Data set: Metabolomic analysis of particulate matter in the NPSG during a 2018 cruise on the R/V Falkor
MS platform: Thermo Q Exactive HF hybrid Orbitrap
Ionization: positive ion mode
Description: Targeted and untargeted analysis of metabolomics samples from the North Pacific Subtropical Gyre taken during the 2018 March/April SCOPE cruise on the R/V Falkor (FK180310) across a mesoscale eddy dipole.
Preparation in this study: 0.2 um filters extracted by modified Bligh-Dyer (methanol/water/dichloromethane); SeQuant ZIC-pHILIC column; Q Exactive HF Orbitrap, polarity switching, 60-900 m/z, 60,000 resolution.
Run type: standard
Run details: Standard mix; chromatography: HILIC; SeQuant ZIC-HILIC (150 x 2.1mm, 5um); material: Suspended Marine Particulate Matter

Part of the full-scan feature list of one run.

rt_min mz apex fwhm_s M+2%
12.38 204.087 8.8e4 12 -
12.38 127.076 8.7e4 161 -
12.38 186.076 5.1e4 11 -
12.38 130.933 3.6e4 15 -
12.40 86.072 5.2e4 68 -
12.40 60.058 4.4e4 7 -
12.40 320.170 3.5e4 15 -
12.40 271.974 3.4e4 21 -
12.41 72.081 1.6e5 20 -
12.43 161.013 3.9e4 12 -
12.43 312.016 3.8e4 19 -
12.45 111.067 5.4e4 143 -
12.45 313.143 4.2e4 29 -
12.45 269.035 4.0e4 16 -
12.45 135.117 3.9e4 18 -
12.45 177.127 3.9e4 7 -
12.45 149.082 3.7e4 12 -
12.45 136.076 3.4e4 8 -
12.46 227.307 4.6e4 15 -
12.46 201.021 4.5e4 36 -
12.46 143.003 4.4e4 18 -
12.46 126.078 4.4e4 17 -
12.48 101.108 5.2e4 39 -
12.48 223.097 4.8e4 8 -
12.48 119.069 4.5e4 83 -
12.48 198.996 4.3e4 8 -
12.48 96.056 4.1e4 17 -
12.49 437.997 1.8e5 189 -
12.49 197.154 4.5e4 26 -
12.49 628.909 3.4e4 6 -
12.51 115.123 4.2e4 31 -
12.52 115.059 7.1e4 21 -
12.52 225.038 5.7e4 25 -
12.52 544.939 4.7e4 68 -
12.52 172.116 3.7e4 7 -
12.52 269.138 3.6e4 7 -
12.52 277.199 3.5e4 6 -
12.54 183.036 9.5e4 114 -
12.54 234.001 5.5e4 17 -
12.54 123.112 5.0e4 10 -
12.54 169.134 4.7e4 11 -
12.54 267.976 4.3e4 6 -
12.54 138.103 4.0e4 6 -
12.54 167.154 3.8e4 28 -
12.54 114.103 3.5e4 7 -
12.55 275.028 4.6e4 15 -
12.57 112.087 5.7e4 26 -
12.57 108.081 4.3e4 11 -
12.58 310.988 5.8e4 85 -
12.58 280.999 5.6e4 52 -
12.58 136.087 4.4e4 25 -
12.58 256.263 3.6e4 8 -
12.60 183.032 1.1e5 100 -
12.60 207.062 6.7e4 101 -
12.60 180.102 4.5e4 7 -
12.60 116.118 4.5e4 19 -
12.60 364.233 4.3e4 26 -
12.60 285.170 3.4e4 24 -
12.61 498.950 9.3e4 242 -
12.61 283.154 4.5e4 15 -
12.61 104.908 4.1e4 33 -
12.61 332.207 3.5e4 20 -
12.61 199.992 3.5e4 18 -
12.61 211.097 3.5e4 11 -
12.63 135.067 4.3e4 6 -
12.63 232.119 3.8e4 14 -
12.63 163.133 3.7e4 23 -
12.63 496.918 3.5e4 8 -
12.63 98.069 3.4e4 8 -
12.63 223.133 3.4e4 6 -
12.63 203.007 3.3e4 10 -
12.64 143.011 8.4e4 144 -
12.66 128.071 3.9e4 21 -
12.66 331.962 3.9e4 23 -
12.67 74.033 5.7e4 120 -
12.67 223.097 3.5e4 7 -
12.69 89.060 4.7e4 23 -
12.69 138.066 3.9e4 34 -
12.69 149.082 3.8e4 21 -
12.70 254.999 4.7e4 68 -
12.70 97.001 3.9e4 8 -
12.70 277.199 3.6e4 15 -
12.70 153.127 3.4e4 8 -
12.72 310.150 5.7e4 7 -
12.72 230.139 4.7e4 34 -
12.72 169.134 4.6e4 69 -
12.72 149.096 4.3e4 30 -
12.72 75.100 4.2e4 39 -
12.72 202.180 3.7e4 15 -
12.72 301.165 3.6e4 51 -
12.73 286.071 1.8e5 14 -
12.73 410.971 4.9e4 82 -
12.73 399.970 4.0e4 60 -
12.73 350.217 3.7e4 31 -
12.73 351.018 3.7e4 8 -
12.73 201.001 3.4e4 15 -
12.75 87.045 7.9e4 11 -
12.75 206.103 5.9e4 14 -
12.75 131.070 4.4e4 33 -
12.76 117.091 4.7e4 77 -
12.76 143.081 4.1e4 46 -
12.76 330.965 3.8e4 31 -
12.76 605.894 3.7e4 6 -
12.78 88.022 5.7e4 14 -
12.78 710.879 3.4e4 9 -
12.79 370.991 6.2e4 117 -
12.79 142.048 5.4e4 21 -
12.79 152.047 3.7e4 41 -
12.81 279.001 8.4e4 102 -
12.81 161.013 4.3e4 16 -
12.81 102.128 3.9e4 10 -
12.81 135.117 3.6e4 12 -
12.81 126.078 3.5e4 14 -
12.82 309.991 5.6e4 84 -
12.82 626.910 4.8e4 42 -
12.84 413.987 6.4e4 43 -
12.84 129.091 4.8e4 25 -
12.84 108.056 4.4e4 24 -
12.84 126.103 4.0e4 44 -
12.84 161.096 3.8e4 13 -
12.84 271.974 3.5e4 10 -
12.85 225.038 5.5e4 33 -
12.85 177.055 4.3e4 14 -
12.85 258.134 3.5e4 11 -
12.87 60.058 6.2e4 37 -
12.90 456.959 5.9e4 128 -
12.91 336.326 3.7e4 46 -
12.93 501.914 9.5e4 189 -
12.93 368.155 6.0e4 9 -
12.93 223.097 5.1e4 18 -
12.93 167.093 4.9e4 21 -
12.93 199.181 4.7e4 59 -
12.93 206.074 3.4e4 5 -
12.94 352.160 5.3e4 9 -
12.94 276.181 4.3e4 13 -
12.96 227.024 5.3e4 165 -
12.97 325.132 8.4e4 8 -
12.97 364.233 4.5e4 12 -
12.97 151.098 4.3e4 24 -
12.97 143.070 4.2e4 13 -
12.99 542.940 9.0e4 61 -
12.99 415.982 7.3e4 50 -
12.99 455.962 6.8e4 38 -
12.99 500.949 6.7e4 99 -
12.99 396.004 5.8e4 13 -
12.99 227.304 5.6e4 17 -
12.99 370.098 5.6e4 13 -
12.99 255.123 5.3e4 34 -
12.99 187.144 4.9e4 13 -
12.99 603.894 4.7e4 20 -
12.99 237.149 4.4e4 33 -
12.99 211.097 4.1e4 39 -
12.99 351.018 4.0e4 5 -
12.99 96.958 3.9e4 29 -
12.99 199.993 3.5e4 28 -
12.99 231.123 3.5e4 15 -
13.00 97.029 6.9e4 18 -
13.00 502.915 5.9e4 55 -
13.00 327.001 5.6e4 61 -
13.00 278.064 5.1e4 18 -
13.00 256.263 4.1e4 12 -
13.00 241.155 3.9e4 44 -
13.02 183.994 5.6e4 43 -
13.02 143.003 4.6e4 59 -
13.02 172.133 4.4e4 17 -
13.02 283.154 4.2e4 14 -
13.02 166.082 4.0e4 12 -
13.02 96.081 3.7e4 51 -
13.03 324.033 6.1e4 17 -
13.03 647.883 5.1e4 76 -
13.03 123.141 3.8e4 42 -
13.03 88.051 3.7e4 11 -
13.03 172.116 3.4e4 9 -
13.05 151.075 3.5e4 14 -
13.08 163.098 4.0e4 10 -
13.08 122.940 3.9e4 119 -
13.09 261.037 6.3e4 18 -
13.09 60.058 5.3e4 12 -
13.09 74.531 4.9e4 73 -
13.09 365.060 3.6e4 6 -
13.11 480.940 5.4e4 55 -
13.11 648.885 4.0e4 22 -
13.12 649.883 5.1e4 85 -
13.12 229.016 4.9e4 29 -
13.12 170.089 3.7e4 18 -
13.12 289.000 3.4e4 12 -
13.12 152.107 3.4e4 5 -
13.14 313.143 4.6e4 30 -
13.14 237.149 4.6e4 19 -
13.14 370.963 4.4e4 46 -
13.14 712.878 4.4e4 26 -
13.14 135.081 3.8e4 66 -
13.14 259.008 3.4e4 9 -
13.14 482.938 3.4e4 5 -
13.15 75.100 3.5e4 38 -
13.17 174.112 3.4e4 9 -
13.18 504.913 3.9e4 5 -
13.18 136.087 3.9e4 42 -
13.18 112.086 3.9e4 17 -
13.18 180.102 3.5e4 22 -
